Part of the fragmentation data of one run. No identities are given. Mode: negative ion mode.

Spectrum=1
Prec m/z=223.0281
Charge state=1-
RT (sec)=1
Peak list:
51.0303 ... 5
51.0472 ... 6
74.9893 ... 30
92.9998 ... 38
149.0085 ... 26
199.1818 ... 9
206.9964 ... 22
223.0279 ... 999
//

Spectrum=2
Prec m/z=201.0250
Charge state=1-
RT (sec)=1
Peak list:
59.0124 ... 999
157.0347 ... 51
158.8921 ... 32
159.0139 ... 48
201.0252 ... 112
//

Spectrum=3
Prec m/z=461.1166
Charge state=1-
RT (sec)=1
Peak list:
89.0414 ... 652
97.9977 ... 43
99.0604 ... 40
129.8504 ... 44
264.9829 ... 50
281.0148 ... 244
339.0036 ... 101
371.0657 ... 999
445.0863 ... 123
454.8253 ... 47
//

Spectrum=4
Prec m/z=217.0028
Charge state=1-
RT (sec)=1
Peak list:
59.0124 ... 999
132.9809 ... 40
158.1517 ... 20
174.9916 ... 380
217.0023 ... 176
//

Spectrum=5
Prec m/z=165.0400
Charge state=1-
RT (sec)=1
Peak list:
74.9893 ... 42
91.0206 ... 30
93.0001 ... 64
149.0085 ... 999
165.0399 ... 136
//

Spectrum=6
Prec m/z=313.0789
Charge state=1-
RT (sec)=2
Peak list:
74.9895 ... 64
76.9192 ... 56
89.8823 ... 52
91.0207 ... 999
93.0001 ... 149
98.9742 ... 60
113.9453 ... 49
134.1454 ... 49
151.8979 ... 46
151.9885 ... 63
//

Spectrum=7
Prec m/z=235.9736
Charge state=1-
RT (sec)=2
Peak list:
59.0124 ... 999
59.1715 ... 42
60.0156 ... 39
70.5955 ... 36
129.4313 ... 43
181.8719 ... 46
192.5013 ... 60
//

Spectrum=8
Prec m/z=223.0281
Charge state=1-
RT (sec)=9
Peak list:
52.0084 ... 6
55.9753 ... 6
74.9894 ... 36
92.9999 ... 39
99.1204 ... 6
135.0315 ... 7
143.9373 ... 8
149.0088 ... 38
206.9963 ... 20
213.8487 ... 7
223.0280 ... 999
//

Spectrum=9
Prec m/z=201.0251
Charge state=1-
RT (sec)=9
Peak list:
59.0124 ... 999
157.0348 ... 53
159.0138 ... 51
201.0252 ... 109
//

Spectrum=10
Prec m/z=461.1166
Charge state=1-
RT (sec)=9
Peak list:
58.9081 ... 46
89.0414 ... 881
97.8692 ... 51
281.0157 ... 258
282.9954 ... 108
339.0042 ... 150
355.0349 ... 59
371.0658 ... 999
421.0454 ... 57
445.0859 ... 112
447.1870 ... 67
//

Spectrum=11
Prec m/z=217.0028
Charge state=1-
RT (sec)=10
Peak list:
59.0124 ... 999
87.0706 ... 57
105.1034 ... 47
174.9915 ... 393
184.8576 ... 400
217.0029 ... 169
//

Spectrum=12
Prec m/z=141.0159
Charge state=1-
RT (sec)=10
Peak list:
59.0124 ... 999
//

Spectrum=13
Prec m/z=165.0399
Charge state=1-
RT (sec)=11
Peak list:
59.0123 ... 105
71.0123 ... 32
72.9917 ... 37
75.0073 ... 999
85.0279 ... 34
87.0074 ... 26
89.0230 ... 27
91.0206 ... 34
92.9999 ... 58
99.0075 ... 42
129.0182 ... 63
147.0288 ... 76
149.0085 ... 920
165.0396 ... 616
//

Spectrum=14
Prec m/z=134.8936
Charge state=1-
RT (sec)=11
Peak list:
59.0124 ... 24
71.0125 ... 10
72.9917 ... 27
75.0073 ... 231
89.0230 ... 15
99.9244 ... 41
117.0181 ... 8
134.8935 ... 999
//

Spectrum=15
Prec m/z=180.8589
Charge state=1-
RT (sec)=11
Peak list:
55.9014 ... 11
59.0124 ... 26
71.0124 ... 21
101.0232 ... 21
130.9117 ... 14
180.8584 ... 999
//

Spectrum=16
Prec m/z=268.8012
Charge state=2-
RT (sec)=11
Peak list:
92.9266 ... 999
94.9237 ... 665
150.8857 ... 67
152.8826 ... 104
//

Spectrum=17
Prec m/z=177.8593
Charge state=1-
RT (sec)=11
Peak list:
65.0130 ... 30
106.0396 ... 39
118.0502 ... 31
120.0558 ... 119
122.9964 ... 24
177.8591 ... 999
//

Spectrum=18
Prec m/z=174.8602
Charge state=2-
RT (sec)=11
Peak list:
59.0123 ... 36
71.0123 ... 46
87.0073 ... 76
92.9266 ... 999
115.0025 ... 110
174.8600 ... 344
//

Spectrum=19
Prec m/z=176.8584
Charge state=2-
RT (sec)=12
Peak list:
94.9237 ... 999
176.8579 ... 452
//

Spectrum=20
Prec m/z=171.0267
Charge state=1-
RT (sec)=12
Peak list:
78.9576 ... 40
89.0230 ... 999
//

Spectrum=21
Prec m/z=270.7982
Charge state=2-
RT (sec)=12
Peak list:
92.9266 ... 529
94.9237 ... 999
96.9207 ... 159
152.8827 ... 107
154.8796 ... 58
//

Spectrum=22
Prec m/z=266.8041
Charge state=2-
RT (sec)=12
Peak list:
92.9266 ... 999
150.8856 ... 103
//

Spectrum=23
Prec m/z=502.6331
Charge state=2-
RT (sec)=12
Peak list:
92.9266 ... 999
94.9237 ... 476
96.9208 ... 41
116.9712 ... 183
150.8857 ... 217
152.8828 ... 220
154.8793 ... 40
208.8449 ... 64
210.8421 ... 170
212.8395 ... 52
266.8037 ... 64
268.8012 ... 223
270.7977 ... 130
//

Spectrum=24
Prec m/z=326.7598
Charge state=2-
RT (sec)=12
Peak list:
92.9266 ... 999
94.9237 ... 544
150.8856 ... 133
152.8826 ... 140
208.8457 ... 44
210.8424 ... 84
268.8018 ... 21
//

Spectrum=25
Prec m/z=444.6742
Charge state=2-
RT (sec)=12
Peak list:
59.0124 ... 58
92.9266 ... 768
94.9237 ... 558
116.9712 ... 999
141.0158 ... 145
150.8858 ... 145
152.8828 ... 196
198.8922 ... 44
198.9751 ... 59
208.8464 ... 42
210.8419 ... 188
212.8396 ... 37
268.8012 ... 145
270.7993 ... 108
//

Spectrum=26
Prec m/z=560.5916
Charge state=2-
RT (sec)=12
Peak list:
92.9267 ... 999
94.9237 ... 353
116.9709 ... 68
150.8858 ... 180
152.8826 ... 161
208.8454 ... 84
210.8423 ... 159
212.8390 ... 49
232.8896 ... 69
256.8510 ... 54
266.8044 ... 157
268.8010 ... 361
270.7979 ... 128
326.7598 ... 52
//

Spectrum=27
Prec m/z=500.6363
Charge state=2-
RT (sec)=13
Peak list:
51.4041 ... 36
92.9266 ... 999
94.9237 ... 364
150.8856 ... 331
152.8825 ... 179
157.0972 ... 41
203.5388 ... 36
208.8450 ... 166
210.8424 ... 157
226.1626 ... 36
266.8042 ... 237
268.8011 ... 244
399.0379 ... 36
402.2919 ... 36
//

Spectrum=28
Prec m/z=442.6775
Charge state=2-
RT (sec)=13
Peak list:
60.6693 ... 30
92.9266 ... 999
94.9236 ... 360
144.2718 ... 33
150.8855 ... 230
152.8825 ... 136
158.0870 ... 36
208.8446 ... 112
210.8416 ... 116
266.8045 ... 135
268.8010 ... 143
283.2672 ... 32
408.3676 ... 34
439.5078 ... 40
//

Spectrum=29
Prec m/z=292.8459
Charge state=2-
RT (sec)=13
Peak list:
92.9266 ... 994
94.9237 ... 999
150.8858 ... 34
152.8826 ... 116
//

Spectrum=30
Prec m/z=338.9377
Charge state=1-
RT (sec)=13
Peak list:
92.9266 ... 999
116.9712 ... 281
//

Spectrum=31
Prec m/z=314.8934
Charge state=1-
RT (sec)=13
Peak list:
92.9266 ... 999
116.9711 ... 38
150.8856 ... 36
//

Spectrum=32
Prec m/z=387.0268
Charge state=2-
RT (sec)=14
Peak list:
59.0124 ... 656
92.9266 ... 62
94.9237 ... 68
116.9713 ... 44
141.0158 ... 999
152.8829 ... 22
222.9365 ... 70
//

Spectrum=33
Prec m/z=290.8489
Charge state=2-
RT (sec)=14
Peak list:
92.9266 ... 999
150.8856 ... 63
//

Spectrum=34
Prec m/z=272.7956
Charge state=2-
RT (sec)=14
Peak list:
92.9266 ... 988
94.9237 ... 999
96.9207 ... 470
150.8860 ... 33
152.8828 ... 40
154.8797 ... 89
168.9986 ... 44
//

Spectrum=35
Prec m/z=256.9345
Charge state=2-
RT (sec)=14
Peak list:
92.9266 ... 999
116.9712 ... 122
//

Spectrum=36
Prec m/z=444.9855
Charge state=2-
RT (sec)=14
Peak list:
59.0123 ... 75
92.9267 ... 247
94.9237 ... 185
116.9712 ... 999
141.0158 ... 140
150.8861 ... 28
152.8829 ... 62
198.8916 ... 41
198.9751 ... 35
210.8421 ... 52
212.8384 ... 23
268.8014 ... 37
270.8002 ... 36
280.8973 ... 31
//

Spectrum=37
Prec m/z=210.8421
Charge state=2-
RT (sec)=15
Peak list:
92.9266 ... 999
94.9237 ... 939
//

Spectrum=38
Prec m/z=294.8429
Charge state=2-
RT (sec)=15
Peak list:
87.0074 ... 91
92.9266 ... 252
94.9237 ... 999
96.9207 ... 233
126.9875 ... 57
148.9819 ... 24
151.0003 ... 23
152.8829 ... 41
154.8797 ... 44
190.9926 ... 25
208.9898 ... 25
213.0015 ... 23
234.9831 ... 32
//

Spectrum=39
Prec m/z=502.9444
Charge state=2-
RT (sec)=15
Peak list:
92.9266 ... 999
94.9237 ... 232
96.9208 ... 25
116.9713 ... 285
150.8855 ... 105
152.8826 ... 114
174.9305 ... 28
198.8921 ... 56
208.8447 ... 69
210.8420 ... 78
256.8502 ... 42
266.8039 ... 41
268.8019 ... 127
270.7982 ... 56
//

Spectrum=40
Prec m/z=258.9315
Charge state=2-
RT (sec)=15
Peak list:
92.9268 ... 35
94.9237 ... 999
116.9709 ... 68
118.9682 ... 54
176.8995 ... 24
//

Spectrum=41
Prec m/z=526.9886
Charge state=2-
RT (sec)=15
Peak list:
59.0123 ... 90
92.9266 ... 233
94.9237 ... 197
116.9712 ... 999
141.0156 ... 166
150.8863 ... 45
152.8826 ... 50
198.8919 ... 76
198.9747 ... 42
210.8424 ... 72
222.9371 ... 49
268.8026 ... 89
270.7992 ... 73
280.8952 ... 63
//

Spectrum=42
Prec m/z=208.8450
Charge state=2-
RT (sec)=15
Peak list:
92.9266 ... 999
//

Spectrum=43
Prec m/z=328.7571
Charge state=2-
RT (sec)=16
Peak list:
59.0123 ... 37
73.0697 ... 24
92.9266 ... 767
94.9237 ... 999
96.9207 ... 142
141.0152 ... 37
150.8859 ... 54
152.8826 ... 206
154.8799 ... 77
158.9590 ... 36
210.8414 ... 80
212.8394 ... 79
270.7974 ... 30
270.9592 ... 42
//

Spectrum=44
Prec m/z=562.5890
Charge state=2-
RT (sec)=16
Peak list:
92.9266 ... 848
94.9236 ... 999
96.9207 ... 98
116.9713 ... 86
150.8855 ... 130
152.8826 ... 225
210.8413 ... 191
212.8393 ... 91
234.8867 ... 115
258.8484 ... 74
266.8046 ... 59
268.8015 ... 247
270.7985 ... 343
272.7946 ... 71
//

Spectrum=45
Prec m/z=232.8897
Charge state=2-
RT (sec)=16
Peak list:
92.9266 ... 999
//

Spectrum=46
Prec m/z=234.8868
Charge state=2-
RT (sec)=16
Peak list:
92.9266 ... 553
94.9237 ... 999
176.9000 ... 34
//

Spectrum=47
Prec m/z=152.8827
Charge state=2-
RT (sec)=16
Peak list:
71.0124 ... 20
92.9266 ... 451
94.9237 ... 999
//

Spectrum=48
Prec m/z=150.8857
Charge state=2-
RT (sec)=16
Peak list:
92.9266 ... 999
118.8986 ... 20
//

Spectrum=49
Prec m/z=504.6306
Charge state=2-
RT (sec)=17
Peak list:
92.9266 ... 395
94.9237 ... 999
96.9208 ... 54
116.9712 ... 180
118.9684 ... 127
150.8856 ... 50
152.8825 ... 131
154.8799 ... 50
200.8890 ... 54
210.8412 ... 64
212.8384 ... 43
258.8477 ... 59
268.8016 ... 71
270.7984 ... 68
//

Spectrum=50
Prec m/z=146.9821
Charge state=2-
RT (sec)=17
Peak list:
89.0230 ... 999
//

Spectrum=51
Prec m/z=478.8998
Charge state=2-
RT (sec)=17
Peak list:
83.5166 ... 23
92.9266 ... 999
94.9235 ... 43
116.9712 ... 110
150.8855 ... 86
174.9301 ... 33
198.8914 ... 37
232.8895 ... 65
256.8528 ... 41
298.6967 ... 23
481.9397 ... 22
//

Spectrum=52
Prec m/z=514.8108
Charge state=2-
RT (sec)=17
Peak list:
92.9266 ... 999
94.9237 ... 623
130.2424 ... 51
150.8858 ... 158
152.8825 ... 179
198.8914 ... 74
208.8448 ... 86
210.8419 ... 314
218.4386 ... 51
256.8520 ... 73
258.8469 ... 66
268.8011 ... 170
275.5521 ... 50
475.8565 ... 53
//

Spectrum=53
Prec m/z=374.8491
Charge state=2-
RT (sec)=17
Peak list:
80.9543 ... 31
92.1530 ... 40
92.9266 ... 999
94.9237 ... 969
98.2632 ... 30
113.0820 ... 32
116.9707 ... 38
118.8411 ... 27
146.0567 ... 31
150.8860 ... 115
152.8830 ... 180
159.3897 ... 36
182.5672 ... 32
210.8427 ... 219
//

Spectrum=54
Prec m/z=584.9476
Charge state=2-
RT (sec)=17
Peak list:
92.1598 ... 39
92.9266 ... 999
94.9238 ... 116
116.9712 ... 473
141.0153 ... 38
150.8859 ... 45
152.8824 ... 41
174.9298 ... 36
198.8916 ... 122
198.9753 ... 41
210.8418 ... 53
256.8505 ... 122
256.9341 ... 68
280.8943 ... 62
//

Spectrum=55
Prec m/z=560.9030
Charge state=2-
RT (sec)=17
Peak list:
92.9266 ... 999
94.9237 ... 132
116.9713 ... 177
150.8858 ... 80
174.9302 ... 55
198.8920 ... 53
210.8416 ... 63
232.8892 ... 105
256.8515 ... 100
256.9336 ... 39
266.8045 ... 31
268.8010 ... 98
270.7981 ... 33
314.8107 ... 30
//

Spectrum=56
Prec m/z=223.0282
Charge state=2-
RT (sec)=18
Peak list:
59.0124 ... 999
141.0158 ... 327
223.0279 ... 177
//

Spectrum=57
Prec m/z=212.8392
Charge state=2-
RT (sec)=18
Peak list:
54.0270 ... 20
69.1723 ... 21
87.0073 ... 89
92.9265 ... 235
94.9237 ... 999
96.9208 ... 280
118.0020 ... 25
127.0004 ... 47
//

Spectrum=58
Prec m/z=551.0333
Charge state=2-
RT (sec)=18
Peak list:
59.0124 ... 267
92.9265 ... 104
94.9235 ... 78
116.9711 ... 77
141.0159 ... 999
150.8854 ... 23
222.9361 ... 222
223.0201 ... 91
246.9804 ... 31
258.8476 ... 31
268.8011 ... 25
270.7982 ... 32
304.9409 ... 82
337.2897 ... 24
//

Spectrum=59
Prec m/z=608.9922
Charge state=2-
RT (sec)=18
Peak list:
59.0124 ... 53
92.9267 ... 196
94.9236 ... 88
116.9712 ... 999
141.0160 ... 204
150.8858 ... 47
152.8837 ... 45
198.8919 ... 210
198.9752 ... 64
222.9361 ... 55
268.8000 ... 61
280.8953 ... 171
280.9779 ... 51
610.7770 ... 30
//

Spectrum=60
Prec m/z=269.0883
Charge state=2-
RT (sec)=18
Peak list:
89.0230 ... 256
92.9266 ... 999
94.9237 ... 673
150.8857 ... 77
152.8826 ... 89
//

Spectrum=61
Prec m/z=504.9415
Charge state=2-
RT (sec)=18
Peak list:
92.1534 ... 37
92.9266 ... 291
94.9237 ... 999
96.9208 ... 26
116.9714 ... 256
118.9681 ... 229
141.0166 ... 29
143.2810 ... 26
198.8921 ... 44
200.8891 ... 92
229.6306 ... 28
230.6996 ... 33
258.8485 ... 98
258.9323 ... 55
//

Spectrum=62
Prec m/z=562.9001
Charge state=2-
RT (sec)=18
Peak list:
59.4511 ... 38
92.9267 ... 754
94.9237 ... 999
116.9712 ... 165
118.9683 ... 107
152.8827 ... 128
198.8911 ... 57
200.8891 ... 70
234.8861 ... 195
256.8517 ... 90
258.8476 ... 207
270.7974 ... 57
316.8085 ... 77
333.0822 ... 38
//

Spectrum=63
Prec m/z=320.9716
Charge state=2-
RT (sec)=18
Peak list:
59.0124 ... 127
74.9605 ... 41
92.1532 ... 30
92.9268 ... 95
94.9238 ... 39
96.9208 ... 115
116.9712 ... 999
141.0157 ... 102
240.9640 ... 22
//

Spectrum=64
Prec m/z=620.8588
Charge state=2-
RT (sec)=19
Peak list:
92.9267 ... 999
94.9236 ... 948
116.9711 ... 102
118.9686 ... 117
150.8850 ... 103
152.8827 ... 231
198.8921 ... 138
200.8894 ... 131
210.8423 ... 300
234.8855 ... 176
256.8513 ... 211
258.8482 ... 296
292.8445 ... 146
316.8066 ... 187
//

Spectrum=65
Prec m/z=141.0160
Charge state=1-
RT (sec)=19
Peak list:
59.0124 ... 999
//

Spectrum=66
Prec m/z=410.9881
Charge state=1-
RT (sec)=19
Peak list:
59.0124 ... 428
92.9265 ... 66
94.9237 ... 60
110.0590 ... 37
136.0411 ... 38
141.0158 ... 718
152.8825 ... 42
182.9880 ... 46
246.9810 ... 999
281.9736 ... 38
//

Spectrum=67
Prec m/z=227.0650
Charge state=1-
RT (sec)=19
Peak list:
92.9265 ... 30
109.0392 ... 56
112.9084 ... 23
127.0499 ... 198
128.0339 ... 131
145.0608 ... 999
145.0972 ... 91
212.1823 ... 24
//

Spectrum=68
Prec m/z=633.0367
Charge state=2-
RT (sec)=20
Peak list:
59.0124 ... 258
92.9267 ... 52
94.9238 ... 48
95.4870 ... 21
116.9713 ... 96
141.0158 ... 999
222.9366 ... 332
223.0202 ... 134
246.9813 ... 34
304.9406 ... 231
305.0239 ... 64
386.9432 ... 26
//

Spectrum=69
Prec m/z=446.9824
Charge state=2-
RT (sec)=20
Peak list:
59.0124 ... 114
68.1572 ... 27
72.9337 ... 26
92.1534 ... 28
92.9266 ... 120
94.9237 ... 131
105.3356 ... 26
116.9714 ... 78
118.9682 ... 999
141.0158 ... 110
200.8887 ... 210
200.9721 ... 34
201.0248 ... 45
282.8924 ... 67
//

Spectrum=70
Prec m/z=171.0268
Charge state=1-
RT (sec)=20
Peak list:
59.0124 ... 20
89.0230 ... 999
//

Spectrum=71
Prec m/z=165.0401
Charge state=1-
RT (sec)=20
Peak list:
74.9893 ... 55
91.0207 ... 44
92.9999 ... 66
149.0085 ... 999
165.0399 ... 159
//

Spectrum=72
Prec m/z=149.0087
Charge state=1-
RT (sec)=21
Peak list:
59.0123 ... 28
65.0131 ... 41
74.9893 ... 69
89.0230 ... 266
89.8993 ... 14
92.9999 ... 81
131.0600 ... 14
149.0085 ... 999
//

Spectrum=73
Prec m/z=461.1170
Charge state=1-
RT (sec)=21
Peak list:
89.0414 ... 800
92.9266 ... 701
116.9712 ... 572
141.0159 ... 63
174.9294 ... 75
198.8913 ... 103
222.8167 ... 55
281.0167 ... 228
282.9977 ... 77
339.0036 ... 87
355.0343 ... 71
371.0659 ... 999
445.0867 ... 75
448.9663 ... 53
//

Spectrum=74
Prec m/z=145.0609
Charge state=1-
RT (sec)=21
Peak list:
58.0283 ... 104
74.0232 ... 212
83.8685 ... 58
84.0441 ... 335
86.0234 ... 69
99.0549 ... 61
101.0707 ... 212
109.0393 ... 471
125.0345 ... 167
127.0500 ... 987
128.0340 ... 515
145.0607 ... 999
//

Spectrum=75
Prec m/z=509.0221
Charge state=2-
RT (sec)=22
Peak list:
59.0124 ... 307
75.2964 ... 29
90.7842 ... 28
116.9714 ... 78
141.0158 ... 999
180.9250 ... 32
222.9358 ... 127
223.0209 ... 43
240.4852 ... 27
246.9816 ... 84
262.9300 ... 55
296.2119 ... 27
304.9393 ... 34
336.6930 ... 29
//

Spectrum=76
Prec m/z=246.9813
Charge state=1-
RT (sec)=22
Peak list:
59.0124 ... 999
83.0237 ... 30
119.0210 ... 23
141.0158 ... 444
165.0396 ... 52
182.9879 ... 32
//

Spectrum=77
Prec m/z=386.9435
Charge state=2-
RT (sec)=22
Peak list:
59.0124 ... 579
116.9712 ... 71
141.0158 ... 999
222.9364 ... 91
//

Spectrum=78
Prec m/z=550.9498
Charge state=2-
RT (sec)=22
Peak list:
59.0124 ... 295
116.9712 ... 102
141.0158 ... 999
222.9365 ... 260
223.0205 ... 81
246.9815 ... 31
304.9403 ... 115
//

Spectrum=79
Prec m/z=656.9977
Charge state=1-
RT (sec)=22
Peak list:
59.0125 ... 99
128.9333 ... 41
141.0159 ... 352
227.0187 ... 50
246.8979 ... 52
246.9809 ... 999
328.9007 ... 66
328.9848 ... 569
410.9051 ... 49
//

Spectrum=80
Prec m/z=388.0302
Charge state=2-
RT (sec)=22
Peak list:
59.0124 ... 731
60.0158 ... 264
111.4915 ... 45
116.9714 ... 95
141.0158 ... 999
142.0190 ... 606
177.8591 ... 50
184.6372 ... 59
216.2372 ... 46
222.9367 ... 41
223.9400 ... 51
243.9257 ... 47
273.4628 ... 56
//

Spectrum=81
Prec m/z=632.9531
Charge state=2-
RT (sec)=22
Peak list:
59.0124 ... 243
76.3701 ... 20
116.9713 ... 114
141.0158 ... 999
170.2548 ... 20
222.9368 ... 324
223.0196 ... 98
246.9818 ... 34
304.8564 ... 25
304.9399 ... 230
305.0232 ... 55
328.9856 ... 28
386.9415 ... 37
593.4540 ... 22
//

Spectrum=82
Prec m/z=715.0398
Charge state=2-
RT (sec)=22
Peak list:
59.0125 ... 235
67.4063 ... 43
116.9711 ... 162
141.0158 ... 999
182.1936 ... 44
222.9363 ... 465
223.0194 ... 156
228.4928 ... 54
238.3853 ... 45
246.9813 ... 131
304.9402 ... 373
305.0216 ... 82
386.9434 ... 139
726.8514 ... 56
//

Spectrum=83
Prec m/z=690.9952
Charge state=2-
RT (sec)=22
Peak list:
92.9269 ... 100
116.9712 ... 999
141.0160 ... 247
152.9841 ... 66
198.8918 ... 222
198.9748 ... 75
222.9370 ... 139
280.8951 ... 278
280.9794 ... 96
304.9397 ... 84
307.9289 ... 59
362.8985 ... 158
580.0718 ... 76
609.0643 ... 62
//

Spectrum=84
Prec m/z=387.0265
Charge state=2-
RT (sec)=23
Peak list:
59.0124 ... 641
116.9712 ... 107
141.0158 ... 999
222.9363 ... 109
//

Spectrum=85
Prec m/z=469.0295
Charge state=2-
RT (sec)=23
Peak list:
59.0124 ... 444
116.9712 ... 87
141.0158 ... 999
222.9364 ... 137
223.0193 ... 50
304.9414 ... 43
//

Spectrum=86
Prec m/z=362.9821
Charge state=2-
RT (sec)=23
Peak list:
59.0124 ... 80
92.9266 ... 79
116.9712 ... 999
141.0156 ... 79
198.8919 ... 96
//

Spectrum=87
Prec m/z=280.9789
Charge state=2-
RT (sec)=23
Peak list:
59.0124 ... 107
92.9266 ... 153
116.9712 ... 999
141.0157 ... 43
198.8913 ... 30
//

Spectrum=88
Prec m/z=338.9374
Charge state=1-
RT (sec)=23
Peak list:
59.0123 ... 26
68.0835 ... 29
90.0100 ... 28
92.9266 ... 999
116.9714 ... 213
271.1344 ... 31
//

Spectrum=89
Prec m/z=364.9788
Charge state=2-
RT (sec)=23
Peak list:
59.0124 ... 150
71.9382 ... 43
92.1581 ... 46
94.9238 ... 175
115.2153 ... 40
116.9715 ... 71
118.9683 ... 999
121.2044 ... 51
141.0157 ... 88
200.8889 ... 217
201.0247 ... 228
217.4820 ... 39
257.2960 ... 40
277.2259 ... 42
//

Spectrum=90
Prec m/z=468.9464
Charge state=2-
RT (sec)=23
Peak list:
59.0124 ... 397
116.9712 ... 87
141.0158 ... 999
222.9364 ... 161
223.0200 ... 34
304.9397 ... 54
//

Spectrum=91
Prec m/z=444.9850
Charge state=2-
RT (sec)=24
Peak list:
59.0123 ... 61
89.0413 ... 39
89.2537 ... 27
92.9264 ... 33
116.9712 ... 999
121.8079 ... 32
137.8945 ... 30
141.0160 ... 119
198.8918 ... 120
207.9806 ... 29
240.4227 ... 32
331.0386 ... 33
420.5101 ... 41
449.2099 ... 32
//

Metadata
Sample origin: Homo sapiens
Mass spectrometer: Thermo Scientific Q Exactive Orbitrap
Sample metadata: clinical group: secondary progressive multiple sclerosis; time: run-in start (before transplantation); method: lipidomics negative mode; treatment: intracerebroventricular transplantation of allogeneic neural stem cells; material: cerebrospinal fluid; time group: START
Study: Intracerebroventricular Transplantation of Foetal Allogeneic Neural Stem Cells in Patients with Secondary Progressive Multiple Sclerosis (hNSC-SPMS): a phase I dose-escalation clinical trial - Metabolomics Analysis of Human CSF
